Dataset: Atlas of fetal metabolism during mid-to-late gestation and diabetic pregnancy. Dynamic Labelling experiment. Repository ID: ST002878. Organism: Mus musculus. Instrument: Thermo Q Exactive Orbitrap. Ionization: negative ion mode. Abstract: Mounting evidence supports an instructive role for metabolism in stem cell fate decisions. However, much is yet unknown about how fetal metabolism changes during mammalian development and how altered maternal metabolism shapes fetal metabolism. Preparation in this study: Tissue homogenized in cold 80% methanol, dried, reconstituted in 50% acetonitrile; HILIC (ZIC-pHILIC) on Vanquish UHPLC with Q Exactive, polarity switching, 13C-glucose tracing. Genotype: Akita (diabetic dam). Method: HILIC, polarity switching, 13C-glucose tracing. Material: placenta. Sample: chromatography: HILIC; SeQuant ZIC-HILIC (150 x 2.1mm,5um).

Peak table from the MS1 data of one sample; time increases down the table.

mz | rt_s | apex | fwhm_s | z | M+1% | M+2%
312.9132 | 13 | 8.2e4 | 91 | - | - | -
134.8932 | 13 | 4.8e4 | 14 | - | - | -
244.1696 | 20 | 7.1e3 | 24 | - | - | -
280.9820 | 27 | 6.7e3 | 61 | - | - | -
239.1284 | 27 | 6.3e3 | 69 | - | - | -
498.8169 | 37 | 1.1e4 | 51 | - | - | -
150.8881 | 37 | 8.6e3 | 41 | - | - | -
248.8941 | 40 | 3.1e4 | 62 | - | - | -
401.8539 | 40 | 1.7e4 | 55 | - | - | -
304.8547 | 40 | 8.0e3 | 24 | - | - | -
328.1666 | 40 | 6.9e3 | 41 | - | - | -
187.1326 | 40 | 6.3e3 | 34 | - | - | -
286.8895 | 44 | 5.8e4 | 62 | - | - | -
392.8533 | 44 | 3.6e4 | 58 | - | - | -
295.8896 | 44 | 2.8e4 | 58 | - | - | -
83.9608 | 44 | 2.2e4 | 55 | - | - | -
189.9252 | 44 | 1.9e4 | 62 | - | - | -
354.8577 | 44 | 1.7e4 | 58 | - | - | -
119.9455 | 44 | 1.2e4 | 51 | - | - | -
302.8634 | 44 | 8.8e3 | 44 | - | - | -
226.0087 | 44 | 8.2e3 | 44 | - | - | -
198.8910 | 44 | 8.1e3 | 24 | - | - | -
297.8867 | 44 | 8.1e3 | 55 | - | - | -
132.9279 | 44 | 6.5e3 | 48 | - | - | -
246.8970 | 47 | 9.4e4 | 58 | - | - | -
196.0639 | 47 | 2.2e4 | 65 | - | - | -
335.8823 | 47 | 1.6e4 | 65 | - | - | -
248.0532 | 47 | 1.6e4 | 55 | - | - | -
262.8711 | 47 | 1.2e4 | 55 | - | - | -
394.8499 | 47 | 1.1e4 | 51 | - | - | -
435.9397 | 47 | 1.1e4 | 51 | - | - | -
85.9578 | 47 | 1.1e4 | 51 | - | - | -
238.8837 | 47 | 1.0e4 | 41 | - | - | -
118.8983 | 47 | 9.4e3 | 48 | - | - | -
229.9178 | 47 | 8.9e3 | 48 | - | - | -
475.9322 | 47 | 8.7e3 | 48 | - | - | -
368.8346 | 47 | 8.2e3 | 37 | - | - | -
136.0152 | 47 | 6.7e3 | 58 | - | - | -
76.9575 | 47 | 6.5e3 | 34 | - | - | -
300.8758 | 47 | 6.0e3 | 31 | - | - | -
246.0562 | 51 | 4.2e4 | 58 | - | - | -
92.9266 | 51 | 2.7e4 | 44 | - | - | -
458.8246 | 51 | 2.2e4 | 58 | - | - | -
118.9502 | 51 | 1.9e4 | 62 | - | - | -
182.9220 | 51 | 1.6e4 | 58 | - | - | -
227.0557 | 51 | 1.6e4 | 58 | - | - | -
74.9605 | 51 | 1.5e4 | 55 | - | - | -
460.8216 | 51 | 7.8e3 | 31 | - | - | -
158.9429 | 51 | 6.5e3 | 38 | - | - | -
264.0045 | 51 | 6.2e3 | 31 | - | - | -
352.8607 | 54 | 4.9e4 | 62 | - | - | -
180.9248 | 54 | 4.6e4 | 55 | - | - | -
224.0118 | 54 | 2.2e4 | 58 | - | - | -
94.9237 | 54 | 2.2e4 | 41 | - | - | -
288.8867 | 54 | 1.8e4 | 58 | - | - | -
417.1784 | 54 | 1.2e4 | 58 | - | - | -
220.9175 | 54 | 1.2e4 | 55 | - | - | -
99.9557 | 54 | 1.0e4 | 58 | - | - | -
208.9334 | 54 | 7.7e3 | 41 | - | - | -
344.8478 | 54 | 6.7e3 | 27 | - | - | -
329.9760 | 57 | 1.5e4 | 55 | - | - | -
132.8664 | 57 | 9.6e3 | 69 | - | - | -
191.9222 | 57 | 6.8e3 | 38 | - | - | -
161.0450 | 57 | 6.4e3 | 31 | - | - | -
564.7887 | 57 | 6.0e3 | 34 | - | - | -
369.9683 | 61 | 1.3e4 | 58 | - | - | -
108.0203 | 61 | 9.6e3 | 58 | - | - | -
541.9038 | 61 | 6.3e3 | 24 | - | - | -
185.9632 | 61 | 5.2e3 | 24 | - | - | -
120.9473 | 64 | 7.9e3 | 37 | - | - | -
188.0915 | 64 | 6.8e3 | 65 | - | - | -
153.0542 | 64 | 6.4e3 | 30 | - | - | -
199.9530 | 64 | 5.9e3 | 61 | - | - | -
145.0503 | 68 | 1.6e4 | 21 | - | - | -
193.0857 | 68 | 5.5e3 | 31 | - | - | -
131.0349 | 71 | 1.1e4 | 55 | - | - | -
392.8880 | 71 | 6.8e3 | 17 | - | - | -
166.0604 | 75 | 2.3e4 | 51 | - | - | -
125.8991 | 75 | 7.9e3 | 31 | - | - | -
150.0295 | 75 | 6.7e3 | 31 | - | - | -
466.8507 | 75 | 6.4e3 | 24 | - | - | -
499.9194 | 75 | 6.1e3 | 27 | - | - | -
149.0455 | 78 | 7.9e3 | 31 | - | - | -
433.9474 | 78 | 7.5e3 | 31 | - | - | -
96.0553 | 78 | 7.0e3 | 27 | - | - | -
174.9534 | 78 | 5.4e3 | 17 | - | - | -
108.0205 | 81 | 1.0e4 | 17 | - | - | -
276.9306 | 81 | 9.3e3 | 75 | - | - | -
149.0081 | 81 | 5.8e3 | 58 | - | - | -
460.8454 | 85 | 6.5e3 | 13 | - | - | -
841.4990 | 94 | 2.0e5 | 10 | - | - | -
771.5147 | 94 | 1.5e5 | 13 | - | - | -
769.4996 | 94 | 1.3e5 | 13 | - | - | -
653.2986 | 94 | 9.0e4 | 13 | - | - | -
473.2810 | 94 | 8.9e4 | 13 | - | - | -
80.0103 | 94 | 6.7e4 | 93 | - | - | -
145.9821 | 94 | 3.9e4 | 13 | - | - | -
82.0396 | 94 | 3.6e4 | 10 | - | - | -
197.1534 | 98 | 1.9e5 | 9 | - | - | -
130.0396 | 98 | 9.9e4 | 21 | - | - | -
249.1485 | 98 | 9.8e4 | 27 | - | - | -
150.0658 | 98 | 4.6e4 | 59 | - | - | -
774.5397 | 101 | 1.7e5 | 13 | - | - | -
742.5371 | 101 | 1.5e5 | 12 | - | - | -
213.1483 | 101 | 1.3e5 | 15 | - | - | -
569.2689 | 101 | 9.3e4 | 9 | - | - | -
183.1377 | 101 | 7.7e4 | 19 | - | - | -
283.1902 | 101 | 7.0e4 | 18 | - | - | -
890.5523 | 104 | 2.1e5 | 12 | - | - | -
233.1533 | 104 | 2.0e5 | 12 | - | - | -
892.5679 | 104 | 1.8e5 | 15 | 1 | 45 | -
311.1407 | 104 | 1.3e5 | 19 | - | - | -
169.1220 | 104 | 1.3e5 | 43 | - | - | -
336.3266 | 104 | 1.0e5 | 18 | - | - | -
864.5353 | 104 | 9.7e4 | 12 | - | - | -
199.1327 | 104 | 9.4e4 | 15 | - | - | -
850.5575 | 104 | 9.0e4 | 15 | - | - | -
250.1437 | 104 | 5.9e4 | 40 | - | - | -
169.0856 | 104 | 4.5e4 | 40 | - | - | -
816.5364 | 107 | 2.0e5 | 15 | 1 | 51 | -
826.5571 | 107 | 1.7e5 | 21 | 1 | 45 | -
386.1808 | 107 | 1.6e5 | 12 | - | - | -
572.4794 | 107 | 1.5e5 | 12 | - | - | -
293.1746 | 107 | 1.5e5 | 27 | - | - | -
226.1436 | 107 | 1.2e5 | 12 | - | - | -
265.1067 | 107 | 1.1e5 | 18 | - | - | -
185.1170 | 107 | 1.1e5 | 17 | - | - | -
141.0906 | 107 | 1.1e5 | 18 | - | - | -
220.1457 | 107 | 9.2e4 | 17 | - | - | -
852.5722 | 107 | 8.7e4 | 15 | - | - | -
828.5721 | 107 | 8.6e4 | 21 | - | - | -
163.0606 | 107 | 8.5e4 | 15 | - | - | -
854.5876 | 107 | 8.3e4 | 21 | - | - | -
125.0957 | 107 | 7.9e4 | 15 | - | - | -
140.0702 | 107 | 7.9e4 | 37 | - | - | -
173.1170 | 107 | 7.4e4 | 21 | - | - | -
697.4767 | 107 | 7.4e4 | 21 | - | - | -
235.1692 | 107 | 6.7e4 | 27 | - | - | -
93.7300 | 107 | 5.5e4 | 15 | - | - | -
210.1489 | 109 | 2.0e5 | 14 | - | - | -
308.2225 | 109 | 1.8e5 | 11 | - | - | -
431.1330 | 109 | 1.5e5 | 11 | - | - | -
226.1802 | 109 | 1.4e5 | 18 | - | - | -
182.1537 | 109 | 1.3e5 | 11 | - | - | -
642.4837 | 109 | 9.4e4 | 15 | - | - | -
90.9519 | 109 | 8.1e4 | 18 | - | - | -
113.0593 | 109 | 7.2e4 | 31 | - | - | -
96.7332 | 109 | 6.1e4 | 18 | - | - | -
153.0906 | 109 | 5.0e4 | 24 | - | - | -
177.0907 | 109 | 3.8e4 | 21 | - | - | -
171.1012 | 112 | 1.9e5 | 27 | - | - | -
84.8412 | 112 | 1.2e5 | 15 | - | - | -
149.0082 | 112 | 1.1e5 | 11 | - | - | -
127.0750 | 112 | 6.8e4 | 31 | - | - | -
391.2478 | 112 | 6.3e4 | 18 | - | - | -
671.4635 | 112 | 4.9e4 | 18 | - | - | -
221.1535 | 112 | 3.7e4 | 43 | - | - | -
138.0546 | 115 | 1.5e5 | 9 | - | - | -
365.2319 | 115 | 1.1e5 | 9 | - | - | -
155.0698 | 115 | 1.1e5 | 15 | - | - | -
160.0963 | 115 | 9.7e4 | 12 | - | - | -
184.1329 | 115 | 9.2e4 | 18 | - | - | -
183.1012 | 115 | 7.4e4 | 19 | - | - | -
215.0913 | 115 | 4.2e4 | 19 | - | - | -
381.2029 | 118 | 1.1e5 | 13 | - | - | -
149.0593 | 118 | 1.0e5 | 15 | - | - | -
99.0437 | 118 | 8.6e4 | 27 | - | - | -
184.0965 | 118 | 7.3e4 | 15 | - | - | -
199.0963 | 118 | 6.0e4 | 19 | - | - | -
299.2582 | 118 | 5.9e4 | 13 | - | - | -
185.0805 | 121 | 6.3e4 | 27 | - | - | -
93.0331 | 124 | 1.5e5 | 22 | - | - | -
143.0699 | 124 | 1.4e5 | 31 | - | - | -
152.0703 | 124 | 1.2e5 | 25 | - | - | -
102.0627 | 124 | 1.0e5 | 13 | - | - | -
347.2215 | 124 | 9.3e4 | 13 | - | - | -
123.0548 | 124 | 9.0e4 | 16 | - | - | -
159.1011 | 124 | 8.8e4 | 27 | - | - | -
187.0962 | 124 | 7.8e4 | 43 | - | - | -
158.1172 | 124 | 7.3e4 | 13 | - | - | -
199.0601 | 124 | 6.1e4 | 13 | - | - | -
112.0389 | 124 | 5.8e4 | 20 | - | - | -
111.0437 | 124 | 5.0e4 | 29 | - | - | -
183.1376 | 124 | 4.5e4 | 10 | - | - | -
173.0442 | 124 | 3.7e4 | 29 | - | - | -
187.0600 | 124 | 3.6e4 | 26 | - | - | -
113.0230 | 124 | 3.3e4 | 32 | - | - | -
108.0203 | 124 | 3.2e4 | 13 | - | - | -
116.9270 | 128 | 7.4e4 | 85 | - | - | -
137.0342 | 128 | 3.3e4 | 85 | - | - | -
162.9589 | 131 | 1.9e5 | 66 | - | - | -
334.8950 | 131 | 1.6e5 | 62 | - | - | -
188.9380 | 131 | 1.5e5 | 107 | - | - | -
294.9025 | 131 | 9.7e4 | 85 | - | - | -
139.0056 | 131 | 7.9e4 | 68 | - | - | -
231.0763 | 131 | 6.8e4 | 33 | - | - | -
132.9219 | 131 | 5.0e4 | 110 | - | - | -
253.1295 | 131 | 3.5e4 | 22 | - | - | -
188.0703 | 131 | 2.6e4 | 19 | - | - | -
96.9868 | 131 | 1.7e4 | 68 | - | - | -
